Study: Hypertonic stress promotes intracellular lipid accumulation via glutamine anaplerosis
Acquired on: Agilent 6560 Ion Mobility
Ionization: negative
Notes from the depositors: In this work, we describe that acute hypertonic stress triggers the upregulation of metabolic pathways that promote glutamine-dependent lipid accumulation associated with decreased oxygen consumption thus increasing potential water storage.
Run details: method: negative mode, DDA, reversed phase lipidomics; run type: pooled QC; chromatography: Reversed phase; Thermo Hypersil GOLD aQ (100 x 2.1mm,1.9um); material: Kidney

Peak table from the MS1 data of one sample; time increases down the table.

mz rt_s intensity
431.004 1021 4.6e3
301.004 1021 4.3e3
531.016 1021 4.0e3
1474.983 1021 3.9e3
501.021 1021 3.8e3
274.994 1021 3.8e3
645.023 1021 3.8e3
845.614 1021 3.8e3
821.050 1021 3.7e3
839.051 1021 3.7e3
611.038 1021 3.6e3
459.018 1021 3.5e3
713.038 1021 3.4e3
333.007 1021 3.4e3
1447.962 1021 9.5e3
231.004 1021 4.4e3
281.000 1021 4.2e3
689.039 1021 4.1e3
719.043 1021 4.0e3
473.012 1021 4.0e3
549.021 1021 3.9e3
257.003 1021 3.7e3
521.018 1021 3.5e3
489.021 1021 3.4e3
921.055 1021 3.3e3
577.030 1022 4.8e3
357.007 1022 4.5e3
443.013 1022 4.4e3
657.040 1022 4.0e3
325.002 1022 3.8e3
353.008 1022 3.8e3
561.026 1023 4.9e3
992.805 1023 4.6e3
369.003 1023 4.3e3
224.998 1023 3.9e3
555.021 1023 3.7e3
681.038 1023 3.5e3
917.889 1023 3.5e3
637.037 1023 3.4e3
731.041 1023 3.4e3
465.018 1024 4.9e3
597.024 1024 4.5e3
589.029 1024 4.3e3
651.034 1024 3.9e3
1473.979 1024 3.8e3
773.044 1024 3.6e3
966.789 1025 1.0e4
942.713 1025 8.8e3
579.029 1025 4.9e3
497.021 1025 4.8e3
581.023 1025 4.2e3
755.046 1025 3.9e3
337.003 1025 3.8e3
439.010 1025 3.5e3
701.036 1025 3.5e3
435.016 1025 3.5e3
461.020 1026 4.3e3
745.038 1026 4.1e3
935.059 1026 3.9e3
443.020 1026 3.9e3
795.051 1026 3.6e3
617.031 1026 3.4e3
889.054 1026 3.4e3
375.001 1026 3.3e3
351.007 1027 5.1e3
551.024 1027 4.2e3
771.047 1027 4.1e3
509.024 1027 4.0e3
419.007 1027 3.9e3
361.008 1027 3.7e3
276.992 1027 3.7e3
343.003 1027 3.5e3
309.000 1028 5.6e3
511.025 1028 4.9e3
541.026 1028 4.5e3
254.988 1028 4.1e3
783.045 1028 3.9e3
653.035 1028 3.8e3
759.042 1028 3.6e3
905.057 1028 3.4e3
887.722 1028 7.2e3
495.017 1028 4.0e3
345.003 1028 3.8e3
831.051 1028 3.8e3
180.990 1028 3.5e3
401.009 1029 5.0e3
593.032 1029 4.2e3
380.998 1029 4.1e3
625.034 1029 4.0e3
527.025 1029 4.0e3
413.010 1029 3.9e3
793.054 1029 3.9e3
603.029 1029 3.6e3
629.023 1029 3.4e3
449.017 1029 3.3e3
918.708 1030 4.8e3
313.006 1030 4.2e3
715.037 1030 4.0e3
457.017 1030 3.9e3
425.011 1030 3.7e3
775.046 1030 3.6e3
1394.915 1030 3.6e3
897.057 1030 3.6e3
671.043 1030 3.6e3
403.009 1030 3.5e3
968.803 1031 7.1e3
433.012 1031 4.6e3
417.009 1031 4.4e3
239.059 1031 4.3e3
383.015 1031 4.2e3
399.008 1031 4.2e3
545.024 1031 3.8e3
785.046 1031 3.8e3
377.011 1031 3.8e3
483.023 1031 3.7e3
165.040 1031 3.3e3
765.044 1032 3.8e3
697.039 1032 3.8e3
535.020 1032 3.4e3
605.030 1033 3.9e3
641.034 1033 3.8e3
329.003 1033 3.8e3
561.028 1033 3.6e3
477.016 1033 3.4e3
645.032 1033 3.4e3
1010.816 1033 8.3e3
369.004 1033 4.3e3
321.009 1033 3.8e3
771.047 1033 3.8e3
389.011 1033 3.6e3
439.016 1033 3.5e3
330.998 1034 4.5e3
601.030 1034 4.1e3
453.013 1034 3.9e3
507.021 1034 3.8e3
669.037 1034 3.8e3
885.056 1034 3.7e3
573.028 1034 3.7e3
407.008 1034 3.5e3
790.592 1034 3.4e3
677.037 1035 3.9e3
689.035 1035 3.9e3
275.000 1035 3.6e3
613.030 1035 3.5e3
751.050 1035 3.5e3
296.999 1035 3.5e3
783.039 1035 3.4e3
259.001 1035 4.2e3
597.035 1035 3.9e3
649.030 1035 3.5e3
581.011 1035 3.4e3
280.994 1036 4.6e3
469.020 1036 4.4e3
447.015 1036 4.0e3
927.819 1036 4.0e3
663.036 1036 3.9e3
226.996 1036 3.9e3
621.030 1036 3.7e3
751.043 1036 3.7e3
397.004 1036 3.5e3
393.014 1036 3.4e3
301.006 1037 4.4e3
569.027 1037 4.3e3
671.039 1037 4.2e3
471.017 1037 4.1e3
537.020 1037 4.1e3
431.004 1037 4.1e3
869.053 1037 4.0e3
503.022 1037 3.8e3
843.052 1037 3.8e3
695.035 1037 3.6e3
479.021 1037 3.5e3
849.055 1037 3.5e3
743.049 1037 3.4e3
1345.917 1038 6.6e3
844.947 1038 5.5e3
873.863 1038 4.9e3
475.018 1038 4.6e3
381.002 1038 4.6e3
591.031 1038 4.3e3
284.999 1038 4.0e3
230.991 1038 4.0e3
725.041 1038 3.9e3
276.998 1038 3.8e3
517.022 1038 3.7e3
781.044 1038 3.6e3
427.011 1038 3.6e3
403.015 1038 3.6e3
811.048 1038 3.5e3
463.018 1038 3.5e3
877.048 1038 3.4e3
481.003 1038 3.4e3
603.038 1038 3.4e3
819.049 1038 3.4e3
699.027 1038 3.3e3
894.944 1039 5.9e3
385.014 1039 4.7e3
794.951 1039 4.3e3
867.055 1039 4.0e3
547.022 1039 3.9e3
